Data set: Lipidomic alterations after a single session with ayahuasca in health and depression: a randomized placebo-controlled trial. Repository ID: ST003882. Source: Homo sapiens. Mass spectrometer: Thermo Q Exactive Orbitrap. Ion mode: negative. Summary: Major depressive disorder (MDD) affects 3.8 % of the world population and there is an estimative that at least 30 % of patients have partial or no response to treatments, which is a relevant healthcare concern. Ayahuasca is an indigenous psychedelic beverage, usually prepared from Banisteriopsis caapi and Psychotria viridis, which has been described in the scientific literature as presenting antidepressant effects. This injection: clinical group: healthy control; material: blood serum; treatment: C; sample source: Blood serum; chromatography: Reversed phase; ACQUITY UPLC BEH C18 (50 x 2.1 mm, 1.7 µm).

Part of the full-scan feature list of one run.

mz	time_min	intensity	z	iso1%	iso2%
291.008	8.16	9.9e4	-	-	-
453.394	8.16	7.1e4	-	-	-
137.027	8.17	3.6e5	-	-	-
141.011	8.17	2.8e5	-	-	-
280.236	8.17	1.5e5	-	-	-
434.933	8.17	1.3e5	-	-	-
116.080	8.17	1.1e5	-	-	-
418.967	8.17	1.1e5	-	-	-
287.114	8.17	9.8e4	-	-	-
251.148	8.17	8.0e4	-	-	-
305.161	8.17	7.6e4	-	-	-
401.219	8.18	1.8e5	-	-	-
487.209	8.18	1.6e5	-	-	-
276.943	8.18	1.6e5	-	-	-
681.577	8.18	1.3e5	-	-	-
509.334	8.18	1.1e5	-	-	-
255.124	8.18	1.0e5	-	-	-
687.541	8.18	9.6e4	-	-	-
209.004	8.18	8.6e4	-	-	-
548.258	8.19	3.1e5	-	-	-
624.236	8.19	1.6e5	1	57	-
403.233	8.19	1.3e5	-	-	-
183.005	8.19	1.3e5	-	-	-
287.045	8.19	1.2e5	-	-	-
216.988	8.19	1.1e5	-	-	-
147.963	8.19	1.0e5	-	-	-
222.000	8.19	9.1e4	-	-	-
433.209	8.19	8.4e4	-	-	-
685.601	8.21	1.6e5	-	-	-
543.321	8.21	1.5e5	-	-	-
100.934	8.21	1.3e5	-	-	-
259.119	8.21	1.3e5	-	-	-
403.197	8.21	1.3e5	-	-	-
403.324	8.21	1.0e5	-	-	-
857.519	8.22	2.7e5	-	-	-
621.208	8.22	1.6e5	-	-	-
257.240	8.22	1.4e5	-	-	-
298.156	8.23	1.4e5	-	-	-
474.853	8.23	1.3e5	-	-	-
149.061	8.23	1.1e5	-	-	-
299.186	8.23	1.1e5	-	-	-
203.983	8.23	1.1e5	-	-	-
525.309	8.23	1.0e5	-	-	-
223.028	8.23	9.6e4	-	-	-
291.008	8.24	1.5e5	-	-	-
216.004	8.24	1.4e5	-	-	-
134.865	8.24	1.1e5	-	-	-
377.004	8.26	1.6e5	-	-	-
465.431	8.27	4.4e5	1	36	-
465.574	8.27	3.5e5	-	-	-
517.280	8.27	1.5e5	-	-	-
565.268	8.27	1.4e5	-	-	-
283.192	8.27	1.3e5	-	-	-
396.877	8.27	1.0e5	-	-	-
465.041	8.28	3.3e5	-	-	-
248.080	8.28	2.0e5	-	-	-
833.519	8.28	1.8e5	-	-	-
257.103	8.28	1.3e5	-	-	-
561.451	8.28	1.1e5	-	-	-
549.259	8.28	1.0e5	-	-	-
165.041	8.28	9.1e4	-	-	-
408.868	8.28	8.5e4	-	-	-
269.140	8.28	8.4e4	-	-	-
141.023	8.29	2.9e5	-	-	-
202.030	8.29	2.5e5	-	-	-
141.062	8.29	1.5e5	-	-	-
446.261	8.29	1.5e5	-	-	-
141.092	8.29	1.5e5	-	-	-
217.108	8.29	1.1e5	-	-	-
675.541	8.29	1.0e5	-	-	-
217.014	8.30	2.4e5	-	-	-
172.142	8.30	2.2e5	-	-	-
178.095	8.32	1.5e5	-	-	-
333.155	8.32	1.4e5	-	-	-
478.325	8.32	1.4e5	-	-	-
227.129	8.32	1.4e5	-	-	-
229.145	8.32	1.3e5	-	-	-
298.247	8.32	1.1e5	-	-	-
331.176	8.32	1.1e5	-	-	-
301.011	8.32	8.5e4	-	-	-
390.295	8.33	1.2e5	-	-	-
354.014	8.33	9.6e4	-	-	-
306.027	8.33	8.9e4	-	-	-
351.221	8.34	1.9e5	-	-	-
327.254	8.34	1.5e5	-	-	-
287.045	8.34	1.5e5	-	-	-
301.129	8.34	1.3e5	-	-	-
182.989	8.34	1.1e5	-	-	-
145.087	8.34	1.0e5	-	-	-
137.027	8.35	4.2e5	-	-	-
144.111	8.35	1.9e5	-	-	-
485.214	8.35	1.6e5	-	-	-
245.997	8.35	1.5e5	-	-	-
241.181	8.35	1.3e5	-	-	-
361.187	8.35	1.1e5	-	-	-
264.946	8.37	1.3e5	-	-	-
302.999	8.37	1.3e5	-	-	-
403.325	8.37	1.1e5	-	-	-
125.043	8.37	1.1e5	-	-	-
146.969	8.38	1.5e5	-	-	-
